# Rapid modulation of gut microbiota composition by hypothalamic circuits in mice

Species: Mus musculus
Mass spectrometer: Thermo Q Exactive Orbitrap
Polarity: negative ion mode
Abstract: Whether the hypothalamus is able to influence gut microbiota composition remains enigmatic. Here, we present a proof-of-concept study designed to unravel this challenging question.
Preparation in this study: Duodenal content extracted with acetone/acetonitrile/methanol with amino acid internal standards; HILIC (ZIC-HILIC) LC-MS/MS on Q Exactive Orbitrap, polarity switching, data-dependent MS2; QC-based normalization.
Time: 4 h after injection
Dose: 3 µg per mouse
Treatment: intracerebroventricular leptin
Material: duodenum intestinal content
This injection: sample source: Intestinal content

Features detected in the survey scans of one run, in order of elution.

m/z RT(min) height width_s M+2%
185.0045 3.31 1.1e5 26 -
114.0209 3.31 1.1e5 23 -
101.0254 3.31 1.1e5 33 -
309.1740 3.31 1.0e5 20 -
369.2147 3.31 8.7e4 13 -
172.0084 3.31 8.0e4 16 -
769.5045 3.31 7.2e4 29 -
145.0154 3.31 7.2e4 23 -
191.9949 3.31 7.1e4 130 -
301.0161 3.31 6.7e4 26 -
136.8929 3.31 6.3e4 13 -
287.1247 3.31 6.0e4 20 -
188.0936 3.31 5.9e4 16 -
158.0106 3.31 5.8e4 26 -
134.0373 3.31 5.1e4 78 -
444.2067 3.36 7.3e5 13 -
235.0494 3.36 6.2e5 13 -
529.2837 3.36 5.7e5 13 -
697.4838 3.36 5.6e5 23 -
203.0027 3.36 5.4e5 13 -
218.9973 3.36 4.4e5 13 -
265.1476 3.36 3.3e5 20 -
159.0310 3.36 3.3e5 13 -
541.2825 3.36 3.1e5 10 -
406.1545 3.36 3.0e5 16 -
321.1556 3.36 2.9e5 10 -
484.2741 3.36 2.4e5 13 -
80.9656 3.36 2.3e5 10 -
82.9465 3.36 2.3e5 16 -
79.9563 3.36 2.3e5 16 -
391.2258 3.36 2.1e5 10 -
392.1751 3.36 2.0e5 16 -
79.9550 3.36 1.6e5 20 -
306.1017 3.36 1.5e5 13 -
118.9054 3.36 1.4e5 20 -
485.2215 3.36 1.3e5 13 -
62.9853 3.36 1.2e5 13 -
483.2056 3.36 1.2e5 13 -
100.0049 3.36 1.2e5 33 -
251.0595 3.36 1.0e5 13 -
155.8753 3.36 1.0e5 33 -
127.0162 3.36 9.8e4 59 -
497.2030 3.36 9.4e4 16 -
179.0393 3.36 8.3e4 20 -
162.8952 3.36 7.6e4 43 -
155.0474 3.36 7.0e4 20 -
249.0076 3.36 5.6e4 23 -
137.0006 3.36 5.6e4 92 -
92.0105 3.36 4.9e4 26 -
140.9875 3.36 4.7e4 42 -
262.0677 3.42 4.1e5 13 -
318.1131 3.42 3.6e5 10 -
259.0223 3.42 3.0e5 23 -
183.0340 3.42 1.8e5 16 -
279.1018 3.42 1.6e5 23 -
685.3407 3.42 1.5e5 10 -
228.0004 3.42 1.5e5 23 -
399.1662 3.42 1.4e5 16 -
150.9926 3.42 7.1e4 278 -
182.0313 3.42 6.4e4 23 -
132.8691 3.47 8.5e5 26 -
169.0517 3.47 5.1e5 108 -
144.0678 3.47 3.8e5 16 -
687.3564 3.47 2.8e5 13 -
170.0470 3.47 2.1e5 10 -
189.0543 3.47 9.9e4 10 -
184.0204 3.47 8.0e4 13 -
182.9242 3.47 5.5e4 20 -
203.9978 3.47 5.3e4 13 -
136.9715 3.47 3.1e4 62 -
251.0522 3.53 5.2e5 13 -
239.0776 3.53 3.8e5 13 -
131.0361 3.53 3.7e5 13 -
492.2268 3.53 3.5e5 29 -
116.0366 3.53 3.4e5 16 -
182.0234 3.53 2.2e5 13 -
74.0249 3.53 1.3e5 13 -
717.4738 3.53 1.3e5 39 -
263.0382 3.53 1.1e5 13 -
310.0968 3.53 7.2e4 13 -
124.9852 3.53 6.6e4 23 -
136.0164 3.53 4.9e4 65 -
294.0467 3.53 4.2e4 20 -
254.0153 3.58 6.4e5 20 -
268.0307 3.58 1.8e5 39 -
128.9843 3.58 1.2e5 82 -
286.0412 3.58 1.2e5 20 -
762.4965 3.58 1.0e5 20 -
734.4631 3.58 8.3e4 20 -
236.0053 3.58 7.9e4 39 -
257.0778 3.58 5.2e4 13 -
232.0467 3.58 3.3e4 23 -
378.1594 3.64 6.5e5 39 -
414.0649 3.64 3.4e5 16 -
392.1413 3.64 9.9e4 30 -
176.0033 3.64 9.0e4 23 -
153.0238 3.64 8.9e4 23 -
485.1657 3.64 8.0e4 16 -
73.9708 3.64 7.1e4 23 -
247.0630 3.64 6.5e4 26 -
